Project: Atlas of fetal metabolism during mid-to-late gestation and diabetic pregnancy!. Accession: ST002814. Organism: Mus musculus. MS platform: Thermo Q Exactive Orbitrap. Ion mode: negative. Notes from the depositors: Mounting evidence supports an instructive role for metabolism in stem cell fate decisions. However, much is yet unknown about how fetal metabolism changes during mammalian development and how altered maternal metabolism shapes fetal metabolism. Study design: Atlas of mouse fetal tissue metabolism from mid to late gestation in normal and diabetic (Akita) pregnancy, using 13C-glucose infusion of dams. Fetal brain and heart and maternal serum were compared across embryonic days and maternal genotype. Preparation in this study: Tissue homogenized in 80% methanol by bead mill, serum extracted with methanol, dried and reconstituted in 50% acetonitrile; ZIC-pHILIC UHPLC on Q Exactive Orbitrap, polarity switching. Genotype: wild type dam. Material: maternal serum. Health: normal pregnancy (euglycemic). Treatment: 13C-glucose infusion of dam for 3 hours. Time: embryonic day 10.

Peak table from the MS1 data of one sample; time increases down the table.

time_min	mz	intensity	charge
17.00	159.964	1.6e5	-
17.00	644.689	1.6e5	-
17.00	362.794	1.6e5	-
17.00	538.726	1.5e5	-
17.00	287.851	1.5e5	-
17.00	598.663	1.4e5	-
17.00	72.951	1.3e5	-
17.00	116.952	1.3e5	-
17.00	482.798	1.3e5	-
17.00	182.899	1.3e5	-
17.00	116.940	1.3e5	-
17.00	154.892	1.2e5	-
17.00	340.812	1.1e5	-
17.00	432.736	1.1e5	-
17.00	220.971	1.1e5	-
17.00	704.692	1.1e5	-
17.00	159.005	1.0e5	-
17.00	154.863	1.0e5	-
17.00	740.584	1.0e5	-
17.00	742.647	9.8e4	-
17.00	392.782	9.8e4	-
17.00	324.838	9.5e4	-
17.00	862.522	9.1e4	-
17.00	538.699	8.9e4	-
17.00	720.666	8.6e4	-
17.00	100.963	8.6e4	-
17.00	402.786	8.5e4	-
17.00	468.758	8.1e4	-
17.00	492.758	8.1e4	-
17.00	418.761	7.9e4	-
17.00	840.541	7.6e4	-
17.00	634.621	7.4e4	-
17.00	369.835	6.7e4	-
17.00	638.682	5.9e4	-
17.05	177.930	4.1e5	-
17.05	474.727	3.8e5	-
17.05	242.894	3.5e5	-
17.05	376.770	3.4e5	-
17.05	536.727	3.3e5	-
17.05	256.869	3.2e5	-
17.05	116.925	3.2e5	-
17.05	116.954	3.0e5	-
17.05	240.856	2.8e5	-
17.05	220.921	2.8e5	-
17.05	522.752	2.7e5	-
17.05	430.738	2.3e5	-
17.05	160.970	2.1e5	-
17.05	198.934	1.7e5	-
17.05	134.970	1.7e5	-
17.05	280.849	1.6e5	-
17.05	220.847	1.6e5	-
17.05	498.772	1.5e5	-
17.05	512.683	1.4e5	-
17.05	476.726	1.4e5	-
17.05	182.938	1.4e5	-
17.05	154.935	1.4e5	-
17.05	574.684	1.4e5	-
17.05	622.708	1.3e5	-
17.05	718.603	1.2e5	-
17.05	385.808	1.2e5	-
17.05	620.645	1.2e5	-
17.05	346.820	1.2e5	-
17.05	636.683	1.2e5	-
17.05	484.732	1.0e5	-
17.05	660.664	1.0e5	-
17.05	582.754	9.5e4	-
17.05	704.627	9.5e4	-
17.05	202.900	9.4e4	-
17.05	696.621	9.3e4	-
17.05	682.646	9.2e4	-
17.05	424.794	9.2e4	-
17.05	182.909	8.5e4	-
17.05	97.963	8.2e4	-
17.05	158.910	8.1e4	-
17.05	196.925	7.5e4	-
17.05	114.979	7.4e4	-
17.05	179.909	7.2e4	-
17.05	276.902	6.4e4	-
17.05	154.894	6.3e4	-
17.05	296.822	6.2e4	-
17.05	240.862	5.3e4	-
17.11	118.962	3.7e5	-
17.11	116.962	2.8e5	-
17.11	116.964	2.7e5	-
17.11	72.961	1.6e5	-
17.11	198.913	1.3e5	-
17.11	160.955	1.2e5	-
17.11	160.927	1.1e5	-
17.11	198.876	8.1e4	-
17.11	182.905	6.2e4	-
17.11	125.003	5.6e4	-
17.16	116.944	4.6e5	-
17.16	116.962	2.3e5	-
17.16	146.985	1.2e5	-
17.16	116.976	1.1e5	-
17.16	106.992	1.1e5	-
17.16	198.912	1.0e5	-
17.16	232.904	1.0e5	-
17.22	116.973	4.3e5	-
17.22	182.990	1.1e5	-
17.22	156.938	6.7e4	-
17.22	176.937	3.9e4	-
17.22	200.956	3.6e4	-
17.27	182.955	9.9e4	-
17.27	134.984	5.1e4	-
17.27	198.896	4.8e4	-
17.33	160.955	6.9e4	-
17.33	140.964	2.7e4	-
17.39	116.972	2.8e5	-
17.39	184.934	7.1e4	-
17.39	116.965	3.7e4	-
17.44	198.936	5.6e4	-
17.44	202.917	4.9e4	-
17.44	150.958	4.5e4	-
17.44	508.731	2.4e4	-
17.44	856.513	1.7e4	-
17.44	570.699	1.6e4	-
17.51	172.916	1.1e5	-
17.51	183.028	1.0e5	-
17.51	194.948	7.4e4	-
17.51	72.975	7.1e4	-
17.51	184.951	2.9e4	-
17.51	698.619	2.7e4	-
17.51	569.699	2.5e4	-
17.51	559.709	2.2e4	-
17.51	659.665	1.7e4	-
17.51	95.003	1.5e4	-
17.51	158.936	1.5e4	-
17.51	568.694	1.2e4	-
17.56	576.682	2.9e4	-
17.56	614.637	2.3e4	-
17.56	796.577	2.1e4	-
17.56	720.666	1.7e4	-
17.56	834.532	1.7e4	-
17.62	674.639	5.3e4	-
17.62	612.639	4.1e4	-
17.62	676.637	3.2e4	-
17.62	516.718	2.9e4	-
17.62	736.640	2.8e4	-
17.62	578.685	2.4e4	-
17.62	577.686	2.4e4	-
17.62	734.576	2.2e4	-
17.62	238.884	2.1e4	-
17.62	650.594	1.9e4	-
17.62	566.696	1.8e4	-
17.62	636.650	1.8e4	-
17.62	547.718	1.5e4	-
17.68	182.896	8.8e4	-
17.68	116.993	4.9e4	-
17.68	517.718	2.8e4	-
17.68	638.681	2.8e4	-
17.68	567.696	2.5e4	-
17.68	628.664	1.7e4	-
17.68	94.954	1.6e4	-
17.68	738.639	1.4e4	-
17.68	135.065	1.4e4	-
17.68	378.768	1.3e4	-
17.68	190.143	1.1e4	-
17.79	184.987	3.5e4	-
17.79	314.850	2.6e4	-
17.79	498.736	1.7e4	-
17.79	396.795	1.6e4	-
17.79	125.958	1.2e4	-
17.79	96.991	1.0e4	-
17.79	120.044	9.8e3	-
17.85	182.938	7.4e4	-
17.85	183.030	6.9e4	-
17.85	370.803	1.4e4	-
17.85	117.953	1.2e4	-
17.85	392.773	1.1e4	-
17.91	254.862	4.7e4	-
17.91	184.951	2.4e4	-
17.91	380.821	2.0e4	-
17.91	294.851	1.5e4	-
17.91	336.808	1.4e4	-
17.91	161.943	1.3e4	-
17.91	270.848	1.2e4	-
17.97	182.987	8.1e4	-
17.97	376.799	2.6e4	-
17.97	426.807	2.2e4	-
17.97	184.968	1.9e4	-
17.97	328.848	1.8e4	-
17.97	324.855	1.7e4	-
17.97	256.863	1.4e4	-
17.97	482.761	1.4e4	-
17.97	548.743	1.3e4	-
17.97	266.892	1.3e4	-
17.97	354.830	1.1e4	-
17.97	384.815	1.1e4	-
17.97	272.837	1.0e4	-
17.97	187.933	9.9e3	-
18.03	326.850	1.1e5	-
18.03	210.925	5.0e4	-
18.03	216.930	4.8e4	-
18.03	448.788	4.7e4	-
18.03	278.877	3.7e4	-
18.03	360.825	3.3e4	-
18.03	282.902	2.8e4	-
18.03	222.910	2.6e4	-
18.03	364.847	1.9e4	-
18.03	94.969	1.8e4	-
18.03	426.794	1.7e4	-
18.03	442.769	1.6e4	-
18.03	486.784	1.5e4	-
18.03	246.903	1.4e4	-
18.03	450.787	1.3e4	-
18.03	332.865	1.1e4	-
18.03	454.788	1.0e4	-
18.03	338.844	1.0e4	-
18.03	306.866	9.6e3	-
18.09	204.912	3.9e5	1
18.09	366.843	4.7e4	-
18.09	320.833	2.7e4	-
18.09	182.995	2.1e4	-
18.09	178.933	1.4e4	-
18.09	386.825	1.1e4	-
18.09	480.780	1.1e4	-
18.15	244.905	1.7e5	-
18.15	270.892	4.8e4	-
18.15	344.851	3.4e4	-
18.15	432.814	2.8e4	-
18.15	250.918	2.3e4	-
18.15	174.917	1.5e4	-
18.15	240.889	1.4e4	-
18.15	470.809	9.9e3	-
18.21	310.877	7.8e4	-
18.21	238.888	6.4e4	-
18.21	288.894	3.5e4	-
18.21	350.869	3.3e4	-
18.21	392.833	2.0e4	-
18.21	410.821	1.4e4	-
18.21	492.789	1.3e4	-
18.21	308.881	1.1e4	-
18.21	287.992	1.1e4	-
18.21	192.915	1.1e4	-
18.21	196.931	1.0e4	-
18.27	370.851	2.8e4	-
18.27	322.870	1.6e4	-
18.27	146.965	1.1e4	-
18.27	464.808	1.0e4	-
18.33	304.859	2.2e4	-
18.33	316.891	1.4e4	-
18.33	240.921	1.2e4	-
18.33	101.979	1.2e4	-
18.33	178.902	1.2e4	-
18.33	442.828	1.1e4	-
18.39	182.938	6.6e4	-
18.39	184.989	2.8e4	-
18.39	327.984	1.5e4	-
18.39	430.817	1.1e4	-
18.39	450.814	1.0e4	-
18.39	394.847	9.7e3	-
18.45	140.977	9.1e4	-
18.45	103.997	3.1e4	-
18.45	156.907	1.5e4	-
18.45	352.840	1.4e4	-
18.45	358.846	1.3e4	-
18.45	310.885	1.1e4	-
18.51	122.966	2.4e5	-
18.51	166.956	7.0e4	-
18.51	328.877	2.5e4	-
18.51	330.859	2.1e4	-
18.51	536.781	1.3e4	-
18.51	272.921	1.2e4	-
18.51	476.815	1.1e4	-
18.51	312.913	1.1e4	-
18.57	182.943	1.8e4	-
18.63	206.948	6.5e4	-
18.63	158.942	2.2e4	-
18.63	300.916	1.3e4	-
18.69	266.928	2.2e4	-
18.69	94.969	1.7e4	-
18.69	171.959	1.4e4	-
18.69	106.040	1.3e4	-
18.75	228.931	1.0e5	-
18.75	183.030	6.6e4	-
18.75	454.834	1.0e4	-
18.81	188.938	1.8e5	-
18.81	184.966	1.1e5	-
18.81	116.927	1.0e5	-
18.81	194.905	7.6e4	-
18.81	162.959	3.6e4	-
18.81	294.902	3.1e4	-
18.81	184.895	2.0e4	-
18.81	334.894	1.9e4	-
18.81	416.841	1.7e4	-
18.81	105.934	1.6e4	-
18.81	117.927	1.3e4	-
18.81	195.905	1.2e4	-
18.93	182.982	1.8e4	-
18.93	78.957	1.6e4	-
18.93	118.007	1.3e4	-
18.93	342.871	1.2e4	-
18.99	94.955	1.1e4	-
18.99	147.028	1.0e4	-
19.05	128.995	2.7e5	-
19.05	325.183	1.4e4	-
19.11	182.989	8.9e4	-
19.11	185.028	2.4e4	-
19.11	184.952	2.3e4	-
19.11	311.168	1.8e4	-
19.11	224.915	1.5e4	-
19.17	312.901	1.7e4	-
19.17	520.807	9.7e3	-
19.29	183.028	8.0e4	-
19.29	182.895	5.2e4	-
19.35	200.956	5.7e4	-
19.35	260.923	1.4e4	-
19.41	248.926	9.9e3	-
19.59	182.898	1.0e5	-
19.59	354.877	6.3e4	-
19.59	184.893	3.2e4	-
19.59	94.954	1.7e4	-
19.59	352.893	1.1e4	-
19.65	182.945	2.8e4	-
19.65	94.969	1.5e4	-
19.71	276.900	2.2e4	-
19.77	234.944	3.1e4	-
19.77	235.952	2.2e4	-
19.77	255.918	2.0e4	-
19.77	94.982	1.3e4	-
19.83	376.859	3.1e4	-
19.83	154.946	2.8e4	-
19.83	206.936	1.5e4	-
19.83	320.890	1.5e4	-
19.89	182.956	7.5e4	-
19.89	182.998	2.7e4	-
19.89	184.953	1.8e4	-
19.89	300.903	1.4e4	-
19.95	118.950	1.7e4	-
19.95	268.919	1.5e4	-
20.01	254.930	2.2e4	-
20.01	165.942	1.4e4	-
20.07	128.995	2.8e5	-
20.07	194.963	2.1e4	-
20.19	254.918	1.7e5	-
20.25	74.992	6.6e4	-
20.25	182.930	4.2e4	-
20.25	198.948	2.1e4	-
20.25	96.959	1.4e4	-
20.25	258.947	1.0e4	-
20.31	128.995	2.8e5	-
20.31	194.951	1.3e5	-
20.31	182.991	8.4e4	-
20.31	184.988	2.9e4	-
20.31	306.896	2.0e4	-
20.31	141.965	1.8e4	-
20.37	251.946	3.4e4	-
20.37	336.867	3.0e4	-
20.37	178.974	2.7e4	-
20.37	176.941	2.7e4	-
20.37	182.981	1.9e4	-
20.37	296.881	1.7e4	-
20.37	264.951	1.0e4	-
20.42	314.885	9.8e4	-
20.42	160.963	2.6e4	-
20.42	355.877	1.2e4	-
20.60	120.971	1.9e5	-
20.60	173.969	1.8e4	-
20.60	410.834	1.6e4	-
20.60	288.886	1.4e4	-
20.60	174.966	1.1e4	-
20.66	372.875	2.3e4	-
20.66	315.884	1.9e4	-
20.72	328.924	2.1e5	-
20.72	183.029	6.8e4	-
20.72	294.910	4.2e4	-
20.72	354.903	1.2e4	-
20.79	172.969	2.9e5	-
20.79	252.943	3.0e4	-
20.79	94.988	1.4e4	-
20.84	332.895	4.6e4	1
20.84	212.949	2.8e4	-
20.90	183.030	5.3e4	-
20.90	232.948	2.7e4	-
20.90	181.957	1.3e4	-
21.02	348.860	1.8e4	-
21.02	394.858	1.6e4	-
21.02	228.927	1.5e4	-
21.02	184.929	1.1e4	-
21.08	329.923	3.6e4	-
21.08	232.936	1.6e4	-
21.08	290.927	1.0e4	-
21.14	182.930	4.3e4	-
21.19	316.881	1.4e4	-
21.19	224.947	1.0e4	-
21.25	184.933	3.1e4	-
21.25	276.925	2.3e4	-
21.25	492.859	1.0e4	-
21.31	154.971	4.8e4	-
21.31	133.017	1.7e4	-
21.31	256.915	1.5e4	-
21.31	460.841	1.1e4	-
21.31	212.962	9.7e3	-
21.48	182.936	9.1e4	-
21.54	330.920	2.1e4	-
21.54	185.029	1.7e4	-
21.54	184.895	1.3e4	-
21.60	192.974	1.8e4	-
21.60	136.948	1.3e4	-
